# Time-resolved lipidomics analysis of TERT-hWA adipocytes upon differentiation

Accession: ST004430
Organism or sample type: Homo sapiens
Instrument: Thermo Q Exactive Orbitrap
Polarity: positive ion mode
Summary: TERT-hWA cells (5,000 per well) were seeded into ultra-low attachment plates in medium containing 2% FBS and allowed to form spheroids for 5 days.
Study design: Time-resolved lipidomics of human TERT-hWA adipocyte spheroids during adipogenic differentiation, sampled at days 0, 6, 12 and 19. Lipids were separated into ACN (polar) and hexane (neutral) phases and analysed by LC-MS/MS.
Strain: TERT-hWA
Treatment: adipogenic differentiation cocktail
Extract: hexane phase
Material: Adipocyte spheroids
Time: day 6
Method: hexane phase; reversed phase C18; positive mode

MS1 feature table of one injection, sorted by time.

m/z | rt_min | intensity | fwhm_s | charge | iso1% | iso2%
551.3964 | 1.62 | 4.9e4 | 13 | 2 | 51 | -
340.2851 | 1.62 | 4.4e4 | 13 | - | - | -
286.2743 | 1.62 | 3.9e4 | 73 | - | - | -
292.7907 | 1.62 | 3.1e4 | 94 | - | - | -
354.3006 | 1.62 | 2.2e4 | 16 | - | - | -
326.2690 | 1.62 | 1.9e4 | 45 | - | - | -
256.8508 | 1.62 | 1.6e4 | 13 | - | - | -
256.3003 | 1.62 | 1.4e4 | 29 | - | - | -
322.8117 | 1.62 | 1.4e4 | 16 | - | - | -
529.3831 | 1.67 | 8.5e4 | 13 | 2 | 52 | -
372.2751 | 1.67 | 6.0e4 | 21 | - | - | -
297.2174 | 1.67 | 3.8e4 | 13 | - | - | -
430.3171 | 1.67 | 3.0e4 | 32 | - | - | -
314.3057 | 1.71 | 4.8e4 | 16 | - | - | -
328.8202 | 1.71 | 2.3e4 | 97 | - | - | -
285.2062 | 1.71 | 2.0e4 | 27 | - | - | -
334.7642 | 1.71 | 1.8e4 | 37 | - | - | -
366.8077 | 1.71 | 1.3e4 | 19 | - | - | -
485.3567 | 1.75 | 1.8e5 | 16 | 2 | 55 | -
507.3700 | 1.75 | 1.5e5 | 16 | 2 | 44 | -
269.2112 | 1.75 | 1.1e5 | 11 | - | - | -
289.2165 | 1.75 | 4.9e4 | 19 | - | - | -
268.8647 | 1.75 | 2.9e4 | 161 | - | - | -
334.2743 | 1.75 | 2.9e4 | 24 | - | - | -
315.2727 | 1.75 | 1.6e4 | 16 | - | - | -
463.3435 | 1.80 | 2.5e5 | 13 | 2 | 57 | -
368.2928 | 1.80 | 1.1e5 | 11 | - | - | -
340.2613 | 1.80 | 8.7e4 | 11 | - | - | -
464.2863 | 1.80 | 8.0e4 | 11 | - | - | -
908.6529 | 1.80 | 6.0e4 | 13 | - | - | -
746.5272 | 1.80 | 3.9e4 | 11 | - | - | -
366.2279 | 1.80 | 3.8e4 | 11 | - | - | -
324.2355 | 1.80 | 2.9e4 | 19 | - | - | -
457.2778 | 1.80 | 2.1e4 | 38 | - | - | -
350.2541 | 1.80 | 2.0e4 | 62 | - | - | -
317.1154 | 1.84 | 1.6e5 | 11 | - | - | -
864.6262 | 1.84 | 1.2e5 | 14 | 1 | 43 | -
265.1439 | 1.84 | 9.9e4 | 11 | - | - | -
352.2486 | 1.84 | 9.5e4 | 11 | - | - | -
342.1678 | 1.84 | 7.3e4 | 11 | - | - | -
310.2017 | 1.84 | 6.7e4 | 19 | - | - | -
702.5004 | 1.84 | 4.9e4 | 19 | 1 | 68 | -
354.2643 | 1.84 | 3.2e4 | 59 | - | - | -
324.8085 | 1.84 | 2.6e4 | 142 | - | - | -
326.8232 | 1.84 | 2.6e4 | 97 | - | - | -
532.3852 | 1.84 | 2.5e4 | 16 | - | - | -
382.8375 | 1.84 | 2.2e4 | 102 | - | - | -
338.8490 | 1.84 | 2.2e4 | 137 | - | - | -
270.8617 | 1.84 | 2.2e4 | 73 | - | - | -
272.1496 | 1.84 | 2.2e4 | 29 | - | - | -
285.9642 | 1.84 | 2.1e4 | 59 | - | - | -
499.3149 | 1.84 | 2.1e4 | 16 | - | - | -
264.8529 | 1.84 | 1.4e4 | 27 | - | - | -
444.3092 | 1.89 | 2.4e5 | 11 | - | - | -
820.6002 | 1.89 | 2.0e5 | 14 | 1 | 41 | 12
273.1851 | 1.89 | 1.3e5 | 14 | - | - | -
281.1731 | 1.89 | 8.9e4 | 14 | - | - | -
318.2430 | 1.89 | 7.8e4 | 16 | - | - | -
276.2174 | 1.89 | 7.0e4 | 14 | - | - | -
339.2531 | 1.89 | 4.7e4 | 24 | - | - | -
262.2533 | 1.89 | 2.9e4 | 166 | - | - | -
440.3593 | 1.89 | 2.3e4 | 27 | - | - | -
358.7810 | 1.89 | 2.0e4 | 57 | - | - | -
386.2906 | 1.94 | 1.6e5 | 16 | - | - | -
614.4481 | 1.94 | 1.1e5 | 19 | 1 | 39 | -
658.4746 | 1.94 | 8.6e4 | 19 | 1 | 32 | -
336.1956 | 1.94 | 6.8e4 | 11 | - | - | -
397.3041 | 1.94 | 5.5e4 | 16 | - | - | -
488.3590 | 1.94 | 3.8e4 | 22 | - | - | -
570.4222 | 1.98 | 1.5e5 | 19 | 1 | 33 | -
277.2164 | 1.98 | 7.1e4 | 19 | - | - | -
400.3065 | 1.98 | 5.4e4 | 27 | - | - | -
275.2373 | 1.98 | 5.1e4 | 19 | - | - | -
444.3324 | 1.98 | 4.6e4 | 22 | - | - | -
338.3056 | 1.98 | 4.6e4 | 14 | - | - | -
372.3109 | 1.98 | 4.0e4 | 11 | - | - | -
396.3328 | 1.98 | 2.5e4 | 16 | - | - | -
330.2279 | 1.98 | 1.9e4 | 11 | - | - | -
352.3063 | 2.03 | 4.8e4 | 132 | - | - | -
766.5316 | 2.03 | 4.3e4 | 16 | 1 | 48 | -
284.8378 | 2.03 | 3.7e4 | 158 | - | - | -
526.3958 | 2.07 | 2.1e5 | 19 | 1 | 27 | -
322.2954 | 2.07 | 1.3e5 | 25 | 1 | 20 | -
722.5056 | 2.07 | 7.9e4 | 16 | 1 | 41 | -
336.8518 | 2.07 | 3.3e4 | 150 | - | - | -
476.3071 | 2.07 | 1.9e4 | 14 | - | - | -
678.4793 | 2.11 | 1.5e5 | 16 | 1 | 35 | -
284.2222 | 2.11 | 6.4e4 | 13 | - | - | -
291.1955 | 2.11 | 6.2e4 | 11 | - | - | -
309.2835 | 2.11 | 3.0e4 | 35 | - | - | -
510.4003 | 2.11 | 2.1e4 | 13 | - | - | -
344.2356 | 2.16 | 2.6e5 | 11 | - | - | -
390.2854 | 2.16 | 1.6e5 | 11 | - | - | -
299.1772 | 2.16 | 1.3e5 | 11 | - | - | -
264.2536 | 2.16 | 1.3e5 | 33 | - | - | -
434.1702 | 2.16 | 1.1e5 | 27 | 1 | 30 | -
316.2039 | 2.16 | 9.2e4 | 11 | - | - | -
374.2899 | 2.16 | 8.4e4 | 19 | - | - | -
362.2538 | 2.16 | 7.5e4 | 11 | - | - | -
389.1121 | 2.16 | 7.1e4 | 25 | - | - | -
466.3746 | 2.16 | 5.2e4 | 19 | - | - | -
367.2097 | 2.16 | 4.6e4 | 11 | - | - | -
293.1747 | 2.16 | 4.1e4 | 19 | - | - | -
283.1904 | 2.16 | 3.6e4 | 16 | - | - | -
406.1386 | 2.16 | 2.4e4 | 16 | - | - | -
560.3799 | 2.16 | 2.2e4 | 11 | - | - | -
374.3269 | 2.16 | 2.0e4 | 62 | - | - | -
411.0941 | 2.16 | 1.9e4 | 19 | - | - | -
344.7931 | 2.16 | 1.6e4 | 51 | - | - | -
394.3167 | 2.21 | 2.5e5 | 19 | 1 | 20 | -
368.2798 | 2.21 | 1.9e5 | 11 | 1 | 23 | -
261.2426 | 2.21 | 1.6e5 | 22 | 1 | 16 | -
374.2693 | 2.21 | 1.5e5 | 11 | - | - | -
340.2485 | 2.21 | 1.4e5 | 11 | - | - | -
329.2112 | 2.21 | 1.3e5 | 8 | - | - | -
278.2692 | 2.21 | 9.3e4 | 19 | - | - | -
432.1962 | 2.21 | 8.3e4 | 11 | - | - | -
267.1599 | 2.21 | 5.4e4 | 22 | - | - | -
253.2160 | 2.21 | 5.0e4 | 24 | - | - | -
388.2695 | 2.21 | 3.3e4 | 16 | - | - | -
516.3541 | 2.21 | 3.0e4 | 16 | - | - | -
298.2743 | 2.21 | 2.8e4 | 22 | - | - | -
280.8906 | 2.21 | 2.7e4 | 145 | - | - | -
404.8204 | 2.21 | 2.4e4 | 158 | - | - | -
542.4271 | 2.21 | 2.3e4 | 11 | - | - | -
283.8903 | 2.21 | 1.8e4 | 19 | - | - | -
422.3481 | 2.25 | 1.3e5 | 19 | 1 | 21 | -
279.1955 | 2.25 | 5.1e4 | 11 | - | - | -
376.2850 | 2.25 | 4.7e4 | 22 | - | - | -
318.1663 | 2.25 | 3.4e4 | 156 | - | - | -
283.2260 | 2.25 | 2.6e4 | 121 | - | - | -
300.8224 | 2.25 | 2.4e4 | 139 | - | - | -
356.3163 | 2.25 | 2.1e4 | 38 | - | - | -
310.8511 | 2.25 | 1.8e4 | 33 | - | - | -
271.2269 | 2.25 | 1.8e4 | 62 | - | - | -
454.3286 | 2.25 | 1.6e4 | 43 | - | - | -
425.2149 | 2.30 | 2.4e5 | 11 | - | - | -
378.3216 | 2.30 | 1.8e5 | 19 | 1 | 21 | -
350.2904 | 2.30 | 7.3e4 | 19 | - | - | -
672.4894 | 2.30 | 5.6e4 | 11 | - | - | -
497.4246 | 2.30 | 4.9e4 | 22 | - | - | -
420.2596 | 2.30 | 4.8e4 | 8 | - | - | -
498.4005 | 2.30 | 3.2e4 | 35 | - | - | -
481.3572 | 2.30 | 2.8e4 | 139 | - | - | -
355.2456 | 2.30 | 2.3e4 | 11 | - | - | -
543.3413 | 2.30 | 2.2e4 | 43 | - | - | -
286.8341 | 2.30 | 2.2e4 | 126 | - | - | -
365.8158 | 2.30 | 2.2e4 | 126 | - | - | -
368.8100 | 2.30 | 2.1e4 | 121 | - | - | -
462.1472 | 2.30 | 2.0e4 | 97 | - | - | -
338.2177 | 2.30 | 1.8e4 | 33 | - | - | -
513.3225 | 2.30 | 1.6e4 | 41 | - | - | -
530.4056 | 2.34 | 1.2e5 | 16 | 1 | 36 | -
628.4635 | 2.34 | 7.5e4 | 14 | - | - | -
407.3371 | 2.34 | 4.2e4 | 14 | - | - | -
454.3744 | 2.34 | 3.2e4 | 19 | - | - | -
404.8390 | 2.34 | 2.8e4 | 129 | - | - | -
378.9298 | 2.34 | 1.8e4 | 57 | - | - | -
360.2084 | 2.34 | 1.6e4 | 22 | - | - | -
271.1695 | 2.34 | 1.5e4 | 16 | - | - | -
323.2216 | 2.39 | 7.5e4 | 30 | - | - | -
429.3189 | 2.39 | 6.7e4 | 16 | - | - | -
318.2641 | 2.39 | 5.3e4 | 14 | - | - | -
362.8661 | 2.39 | 4.0e4 | 129 | - | - | -
507.3305 | 2.39 | 3.5e4 | 14 | - | - | -
406.3166 | 2.39 | 3.2e4 | 14 | - | - | -
352.8245 | 2.39 | 3.2e4 | 134 | - | - | -
294.8784 | 2.39 | 2.5e4 | 137 | - | - | -
367.2480 | 2.39 | 2.0e4 | 19 | - | - | -
274.1650 | 2.39 | 1.9e4 | 22 | - | - | -
584.4375 | 2.43 | 1.1e5 | 11 | - | - | -
378.2852 | 2.43 | 9.8e4 | 19 | - | - | -
307.1906 | 2.43 | 4.6e4 | 22 | - | - | -
463.3029 | 2.43 | 4.2e4 | 14 | - | - | -
410.3482 | 2.43 | 2.4e4 | 27 | - | - | -
472.8268 | 2.43 | 2.1e4 | 62 | - | - | -
350.3061 | 2.43 | 1.9e4 | 22 | - | - | -
274.2741 | 2.43 | 1.7e4 | 16 | - | - | -
412.7805 | 2.43 | 1.6e4 | 30 | - | - | -
332.2798 | 2.48 | 1.8e5 | 30 | 1 | 18 | -
397.2953 | 2.48 | 1.5e5 | 19 | 1 | 27 | -
287.2219 | 2.48 | 1.2e5 | 30 | - | - | -
419.2773 | 2.48 | 6.0e4 | 16 | - | - | -
385.2925 | 2.48 | 3.5e4 | 14 | - | - | -
441.3201 | 2.48 | 3.5e4 | 11 | - | - | -
293.2477 | 2.48 | 2.9e4 | 62 | - | - | -
376.3423 | 2.48 | 2.6e4 | 22 | - | - | -
352.2845 | 2.48 | 2.4e4 | 22 | - | - | -
366.3218 | 2.48 | 2.1e4 | 11 | - | - | -
271.1539 | 2.48 | 1.9e4 | 14 | - | - | -
394.2592 | 2.48 | 1.7e4 | 30 | - | - | -
340.2486 | 2.52 | 2.5e5 | 14 | 1 | 17 | -
540.4116 | 2.52 | 1.4e5 | 11 | 1 | 30 | -
308.2222 | 2.52 | 1.3e5 | 11 | - | - | -
309.2043 | 2.52 | 7.5e4 | 22 | - | - | -
341.2665 | 2.52 | 5.1e4 | 16 | - | - | -
368.3164 | 2.52 | 4.4e4 | 11 | - | - | -
305.2525 | 2.52 | 3.8e4 | 16 | - | - | -
291.2319 | 2.52 | 3.8e4 | 22 | - | - | -
348.2748 | 2.52 | 3.1e4 | 32 | - | - | -
